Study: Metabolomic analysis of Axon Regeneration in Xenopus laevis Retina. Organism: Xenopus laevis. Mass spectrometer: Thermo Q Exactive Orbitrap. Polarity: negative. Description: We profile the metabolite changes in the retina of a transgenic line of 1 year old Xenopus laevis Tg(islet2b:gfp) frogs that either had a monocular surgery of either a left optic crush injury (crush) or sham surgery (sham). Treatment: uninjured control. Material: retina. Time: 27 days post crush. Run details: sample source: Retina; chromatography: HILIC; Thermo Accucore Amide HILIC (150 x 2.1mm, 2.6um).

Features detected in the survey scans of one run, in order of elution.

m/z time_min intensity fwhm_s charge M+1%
218.0931 7.71 4.7e3 17 - -
173.0906 7.71 4.7e3 14 - -
84.9499 7.71 3.3e3 8 - -
212.9788 7.71 1.6e3 6 - -
286.0810 7.71 1.4e3 28 - -
87.7178 7.71 1.3e3 12 - -
132.8668 7.72 2.7e4 4 - -
228.9026 7.72 2.8e3 6 - -
87.7128 7.72 1.4e3 28 - -
80.9735 7.78 2.7e4 4 - -
102.9556 7.78 1.3e4 4 - -
87.7126 7.78 1.4e3 21 - -
87.7122 7.83 1.5e3 38 - -
132.8668 7.88 1.3e4 5 - -
105.0180 7.88 8.0e3 4 - -
208.9341 7.88 3.5e3 8 - -
221.0526 7.88 1.5e3 7 - -
102.9556 7.90 2.1e4 4 - -
92.9267 7.90 4.8e3 6 - -
789.3946 7.90 1.6e3 7 - -
248.9604 7.92 2.6e4 5 - -
208.0642 7.92 2.4e4 8 - -
134.8638 7.92 2.4e4 4 - -
190.9278 7.92 2.2e4 8 - -
170.8700 7.92 2.1e4 5 - -
134.8650 7.92 1.4e4 4 - -
82.9706 7.92 1.3e4 4 - -
170.9434 7.92 1.3e4 5 - -
158.8458 7.92 1.3e4 4 - -
172.8671 7.92 1.3e4 10 - -
316.9479 7.92 1.1e4 4 - -
238.9314 7.92 1.0e4 5 - -
174.9553 7.92 9.6e3 4 - -
128.9585 7.92 9.6e3 5 - -
180.8989 7.92 9.3e3 7 - -
136.8621 7.92 8.7e3 4 - -
104.9526 7.92 8.3e3 5 - -
258.9159 7.92 7.2e3 9 - -
210.0613 7.92 6.9e3 10 - -
96.9588 7.92 6.5e3 7 - -
127.0002 7.92 5.9e3 4 - -
218.0931 7.92 5.8e3 6 - -
384.9356 7.92 5.3e3 4 - -
172.9405 7.92 4.8e3 4 - -
204.9436 7.92 4.8e3 5 - -
306.9192 7.92 4.1e3 7 - -
146.9376 7.92 4.0e3 6 - -
182.8959 7.92 3.6e3 4 - -
228.9026 7.92 3.6e3 7 - -
126.8799 7.92 3.2e3 8 - -
169.8731 7.92 3.1e3 6 - -
242.9434 7.92 3.0e3 19 - -
262.9762 7.92 2.9e3 13 - -
326.9035 7.92 2.9e3 6 - -
240.9285 7.92 2.9e3 6 - -
171.8703 7.92 2.8e3 8 - -
316.8744 7.92 2.7e3 6 - -
119.9458 7.92 2.7e3 5 - -
232.9348 7.92 2.5e3 13 - -
330.9637 7.92 2.5e3 7 - -
256.0495 7.92 2.3e3 6 - -
254.9169 7.92 2.3e3 5 - -
296.8903 7.92 2.1e3 7 - -
118.9296 7.92 1.9e3 4 - -
187.8603 7.92 1.9e3 8 - -
174.8642 7.92 1.8e3 8 - -
247.8900 7.92 1.7e3 7 - -
452.9229 7.92 1.5e3 9 - -
192.9283 7.92 1.3e3 6 - -
132.8668 7.95 1.1e4 4 - -
80.9736 7.97 3.1e4 6 - -
190.9278 8.06 2.8e4 3 - -
170.8700 8.06 2.2e4 3 - -
248.9604 8.06 1.9e4 4 - -
208.0642 8.06 1.8e4 4 - -
105.0181 8.06 1.8e4 4 - -
102.9556 8.06 1.7e4 3 - -
172.8671 8.06 1.6e4 3 - -
134.8638 8.06 1.6e4 4 - -
258.9159 8.06 1.2e4 2 - -
82.9706 8.06 1.1e4 3 - -
180.8989 8.06 1.1e4 3 - -
134.8650 8.06 1.0e4 4 - -
128.9585 8.06 8.6e3 5 - -
170.9434 8.06 8.5e3 4 - -
316.9480 8.06 7.7e3 4 - -
166.8323 8.06 6.7e3 5 - -
218.0931 8.06 5.5e3 4 - -
248.8870 8.06 5.0e3 5 - -
158.9902 8.06 3.2e3 8 - -
196.9464 8.06 3.0e3 12 - -
154.9178 8.06 2.9e3 5 - -
235.0835 8.06 2.7e3 7 - -
129.9747 8.06 2.4e3 6 - -
92.0057 8.07 1.0e4 3 - -
96.9588 8.07 8.6e3 3 - -
80.9735 8.16 1.2e4 6 - -
105.0181 8.18 5.2e3 4 - -
180.9723 8.20 2.8e4 4 - -
132.8668 8.20 1.6e4 4 - -
134.8638 8.20 1.1e4 4 - -
128.9585 8.20 5.3e3 4 - -
154.9178 8.20 2.8e3 6 - -
264.9346 8.20 2.6e3 23 - -
789.4089 8.20 1.8e3 24 - -
87.7129 8.20 1.6e3 32 - -
332.9221 8.20 1.4e3 9 - -
96.9588 8.25 4.1e3 9 - -
93.0067 8.25 3.6e3 9 - -
107.9926 8.25 2.2e3 5 - -
84.9499 8.25 2.1e3 14 - -
196.9464 8.25 2.1e3 20 - -
94.9238 8.25 1.8e3 17 - -
142.9741 8.25 1.7e3 18 - -
164.8353 8.30 3.1e4 5 - -
258.9160 8.30 7.3e3 17 - -
189.9309 8.30 3.9e3 13 - -
89.0231 8.30 1.2e3 12 - -
134.8637 8.33 8.0e3 4 - -
248.8870 8.33 3.0e3 14 - -
326.9036 8.33 2.7e3 18 - -
316.8746 8.33 1.5e3 18 - -
230.8997 8.33 1.3e3 21 - -
180.9724 8.37 3.4e4 5 1 5
172.0872 8.37 3.3e4 10 - -
132.8668 8.37 2.5e4 9 - -
190.9278 8.37 2.4e4 14 - -
170.8701 8.37 2.1e4 6 - -
208.0642 8.37 1.6e4 10 - -
172.8671 8.37 1.3e4 8 - -
316.9480 8.37 8.1e3 6 - -
238.9315 8.37 6.7e3 7 - -
136.8621 8.37 6.5e3 13 - -
166.8324 8.37 5.8e3 19 - -
210.0613 8.37 5.8e3 15 - -
127.0002 8.37 5.7e3 5 - -
204.9436 8.37 5.4e3 22 - -
235.0835 8.37 4.4e3 12 - -
146.9376 8.37 4.3e3 19 - -
126.8799 8.37 4.3e3 16 - -
137.0081 8.37 3.9e3 19 - -
172.9405 8.37 3.7e3 22 - -
128.8770 8.37 3.3e3 8 - -
257.9191 8.37 2.8e3 17 - -
136.8611 8.37 2.8e3 22 - -
184.8859 8.37 2.7e3 12 - -
228.9026 8.37 2.5e3 21 - -
169.8732 8.37 2.4e3 9 - -
187.8604 8.37 2.3e3 10 - -
262.9763 8.37 2.2e3 13 - -
136.9088 8.37 2.0e3 19 - -
272.9317 8.37 1.6e3 19 - -
168.8747 8.37 1.5e3 18 - -
247.8901 8.37 1.5e3 19 - -
232.9348 8.37 1.5e3 9 - -
165.8358 8.37 1.4e3 12 - -
296.8904 8.37 1.3e3 14 - -
150.8857 8.37 1.3e3 19 - -
105.0181 8.39 9.0e3 6 - -
87.7122 8.39 1.6e3 36 - -
80.9736 8.42 2.3e4 3 - -
180.9724 8.42 2.1e4 4 - -
87.7076 8.42 1.9e3 6 - -
164.8353 8.44 2.8e4 5 - -
208.9341 8.44 2.9e3 7 - -
119.9459 8.44 1.8e3 19 - -
452.9232 8.47 1.5e3 5 - -
132.8668 8.49 1.9e4 4 - -
248.9604 8.49 1.4e4 7 - -
170.9435 8.49 7.2e3 15 - -
194.9881 8.49 2.4e3 12 - -
179.9020 8.49 2.1e3 20 - -
789.3641 8.49 1.8e3 8 - -
240.9286 8.49 1.6e3 4 - -
87.7120 8.56 1.7e3 5 - -
105.0181 8.58 2.2e4 3 - -
134.8637 8.58 1.6e4 4 - -
128.9585 8.58 1.1e4 3 - -
789.4237 8.58 1.5e3 7 - -
87.7135 8.58 1.5e3 31 - -
208.0642 8.60 3.1e4 5 1 12
170.8700 8.60 2.7e4 3 - -
190.9278 8.60 2.7e4 3 - -
248.9604 8.60 2.4e4 4 - -
102.9556 8.60 2.3e4 5 - -
172.8671 8.60 1.7e4 3 - -
82.9706 8.60 1.6e4 6 - -
158.8458 8.60 1.6e4 7 - -
170.9434 8.60 1.6e4 4 - -
92.0058 8.60 1.3e4 6 - -
238.9315 8.60 1.2e4 3 - -
82.9528 8.60 1.2e4 9 - -
136.8620 8.60 1.1e4 3 - -
174.9553 8.60 1.1e4 4 - -
180.8989 8.60 1.1e4 6 - -
166.8323 8.60 1.1e4 5 - -
316.9480 8.60 1.1e4 4 - -
258.9159 8.60 9.1e3 3 - -
127.0002 8.60 8.3e3 6 - -
189.9309 8.60 8.2e3 5 - -
204.9436 8.60 7.8e3 4 - -
161.8415 8.60 7.5e3 4 - -
172.9405 8.60 6.9e3 3 - -
235.0835 8.60 5.5e3 5 - -
218.0931 8.60 5.4e3 5 - -
113.9878 8.60 5.3e3 6 - -
146.9376 8.60 5.3e3 4 - -
384.9356 8.60 5.1e3 4 - -
248.8870 8.60 4.7e3 3 - -
129.9747 8.60 4.3e3 6 - -
228.9026 8.60 4.3e3 5 - -
306.9193 8.60 4.2e3 7 - -
182.8960 8.60 4.2e3 4 - -
171.8702 8.60 3.6e3 4 - -
136.8609 8.60 3.4e3 10 - -
262.9762 8.60 3.4e3 4 - -
174.8642 8.60 3.3e3 4 - -
264.9346 8.60 3.3e3 9 - -
179.9021 8.60 3.3e3 5 - -
158.9902 8.60 3.0e3 9 - -
169.8731 8.60 3.0e3 5 - -
140.9851 8.60 2.7e3 9 - -
158.9776 8.60 2.4e3 3 - -
164.9264 8.60 2.3e3 4 - -
87.7129 8.60 1.8e3 9 - -
87.7139 8.60 1.5e3 8 - -
208.9341 8.61 1.4e4 5 - -
242.9434 8.61 5.5e3 5 - -
210.9312 8.61 5.4e3 5 - -
164.9466 8.61 4.9e3 5 - -
184.8858 8.61 4.4e3 5 - -
170.8324 8.61 3.9e3 5 - -
256.0495 8.61 3.4e3 4 - -
159.8442 8.61 3.3e3 5 - -
240.9286 8.61 3.1e3 5 - -
296.8904 8.61 2.9e3 7 - -
192.9283 8.61 2.8e3 5 - -
136.9087 8.61 2.7e3 7 - -
247.8901 8.61 2.5e3 5 - -
150.8857 8.61 2.3e3 5 - -
218.8736 8.61 1.5e3 8 - -
232.9348 8.61 1.5e3 12 - -
254.9169 8.61 1.4e3 5 - -
80.9736 8.63 3.3e4 5 - -
789.4083 8.65 1.7e3 8 - -
164.8353 8.72 2.9e4 3 - -
102.9556 8.72 1.6e4 7 - -
82.9706 8.72 1.1e4 4 - -
316.9479 8.72 7.1e3 5 - -
180.9723 8.74 3.1e4 4 - -
132.8668 8.74 2.3e4 5 - -
248.9604 8.74 1.8e4 5 - -
190.9278 8.74 1.8e4 3 - -
170.8700 8.74 1.6e4 5 - -
134.8638 8.74 1.4e4 3 - -
158.8458 8.74 9.7e3 5 - -
92.0058 8.74 9.6e3 5 - -
170.9434 8.74 9.4e3 5 - -
172.8671 8.74 9.4e3 5 - -
174.9553 8.74 6.5e3 4 - -
238.9314 8.74 6.4e3 5 - -
258.9159 8.74 6.1e3 5 - -
189.9309 8.74 5.8e3 5 - -
127.0002 8.74 5.7e3 4 - -
210.0613 8.74 5.5e3 5 - -
166.8323 8.74 5.4e3 4 - -
160.9146 8.74 3.7e3 4 - -
172.9405 8.74 3.5e3 6 - -
194.9881 8.74 2.7e3 5 - -
107.9926 8.74 2.2e3 14 - -
105.9592 8.74 2.0e3 6 - -
126.8798 8.74 1.9e3 7 - -
105.0181 8.77 2.4e4 7 - -
286.0811 8.77 2.2e3 12 - -
789.3920 8.77 1.4e3 5 - -
993.3291 8.77 1.3e3 15 - -
87.7113 8.79 1.7e3 21 - -
132.8667 8.88 1.4e4 4 - -
104.9525 8.88 4.4e3 5 - -
105.0181 8.89 2.1e4 4 - -
82.9706 8.89 1.6e4 5 - -
92.0058 8.89 1.3e4 3 - -
82.9528 8.89 7.3e3 6 - -
128.9585 8.89 7.0e3 4 - -
134.8636 8.89 5.4e3 4 - -
92.9268 8.89 4.9e3 5 - -
218.0931 8.89 4.5e3 5 - -
96.9589 8.89 3.7e3 5 - -
208.0643 8.91 1.8e4 6 1 13
102.9556 8.91 1.6e4 4 - -
189.9309 8.91 5.8e3 8 - -
104.9527 8.91 5.0e3 16 - -
204.9436 8.91 4.9e3 4 - -
210.9312 8.91 4.0e3 4 - -
94.9238 8.91 3.9e3 4 - -
137.0081 8.91 3.1e3 6 - -
228.9026 8.91 2.7e3 4 - -
184.8858 8.91 2.4e3 7 - -
257.9191 8.91 2.3e3 5 - -
188.9711 8.91 2.2e3 7 - -
87.7160 8.91 1.7e3 14 - -
230.8997 8.91 1.7e3 7 - -
169.8731 8.91 1.5e3 7 - -
142.9741 8.91 1.4e3 4 - -
247.8901 8.91 1.3e3 5 - -
132.8668 8.93 2.1e4 4 - -
190.9279 8.93 2.0e4 5 - -
170.8701 8.93 1.9e4 7 - -
248.9604 8.93 1.8e4 6 - -
134.8639 8.93 1.4e4 6 - -
170.9435 8.93 1.1e4 8 - -
134.8650 8.93 1.1e4 7 - -
158.9777 8.93 9.2e3 6 - -
180.8990 8.93 8.9e3 7 - -
174.9554 8.93 8.5e3 6 - -
316.9480 8.93 8.3e3 6 - -
208.9342 8.93 8.0e3 5 - -
127.0002 8.93 7.1e3 7 - -
238.9315 8.93 6.1e3 5 - -
136.8621 8.93 5.8e3 7 - -
161.8416 8.93 5.7e3 5 - -
119.0339 8.93 5.1e3 7 - -
113.9878 8.93 4.3e3 6 - -
126.8799 8.93 3.9e3 6 - -
196.9464 8.93 3.4e3 8 - -
262.9763 8.93 3.2e3 7 - -
140.9851 8.93 2.6e3 7 - -
130.9563 8.93 2.4e3 7 - -
306.9193 8.93 2.3e3 15 - -
452.9232 8.93 1.8e3 4 - -
159.8443 8.93 1.7e3 7 - -
162.9116 8.93 1.6e3 4 - -
240.9286 8.93 1.4e3 5 - -
80.9736 9.00 2.6e4 3 - -
92.0058 9.00 7.8e3 3 - -
87.7123 9.00 2.1e3 13 - -
789.3981 9.00 1.6e3 46 - -
190.9278 9.02 8.7e3 4 - -
132.8668 9.07 2.0e4 4 - -
146.9377 9.07 5.8e3 8 - -
272.9317 9.07 2.7e3 14 - -
192.9283 9.07 2.2e3 7 - -
189.8574 9.07 1.8e3 13 - -
87.7116 9.07 1.5e3 22 - -
168.8747 9.07 1.3e3 12 - -
82.9706 9.10 9.2e3 5 - -
96.9588 9.14 3.2e3 14 - -
332.9222 9.14 1.7e3 10 - -
256.0495 9.14 1.5e3 12 - -
180.9723 9.15 3.4e4 5 - -
102.9556 9.15 2.5e4 4 - -
82.9706 9.15 2.5e4 4 - -
208.0642 9.15 2.0e4 6 1 11
92.0058 9.15 1.9e4 8 - -
248.9604 9.15 1.8e4 6 - -
82.9528 9.15 1.3e4 5 - -
127.0002 9.15 9.4e3 7 - -
119.0338 9.15 9.3e3 6 - -
128.9585 9.15 8.4e3 6 - -
93.0066 9.15 8.4e3 8 - -
92.9267 9.15 7.8e3 7 - -
316.9480 9.15 7.0e3 8 - -
84.9499 9.15 5.3e3 8 - -
218.0932 9.15 4.7e3 7 - -
194.9881 9.15 3.9e3 10 - -
107.9926 9.15 3.8e3 7 - -
184.8859 9.15 3.6e3 8 - -
140.9851 9.15 3.6e3 5 - -
137.0081 9.15 3.6e3 6 - -
262.9762 9.15 3.0e3 9 - -
452.9231 9.15 1.4e3 8 - -
118.9296 9.15 1.2e3 6 - -
132.8668 9.17 2.8e4 6 - -
158.9777 9.17 2.6e4 6 - -
170.8700 9.17 1.8e4 6 - -
134.8638 9.17 1.7e4 4 - -
208.9342 9.17 1.4e4 5 - -
172.8671 9.17 1.2e4 6 - -
170.9434 9.17 1.0e4 7 - -
174.9554 9.17 1.0e4 5 - -
158.8458 9.17 9.9e3 6 - -
226.9657 9.17 8.5e3 7 - -
172.9934 9.17 8.5e3 5 - -
180.8989 9.17 8.2e3 6 - -
166.8323 9.17 6.9e3 4 - -
258.9159 9.17 6.6e3 6 - -
161.8416 9.17 6.6e3 5 - -
238.9315 9.17 6.4e3 4 - -
204.9435 9.17 6.4e3 6 - -
189.9309 9.17 6.2e3 6 - -
148.9488 9.17 6.2e3 4 - -
146.9376 9.17 4.9e3 4 - -
216.9368 9.17 4.9e3 4 - -
210.9312 9.17 4.5e3 4 - -
130.9562 9.17 4.3e3 4 - -
235.0835 9.17 4.1e3 6 - -
384.9356 9.17 3.7e3 8 - -
129.9747 9.17 3.7e3 12 - -
248.8869 9.17 3.7e3 6 - -
119.9459 9.17 3.4e3 20 - -
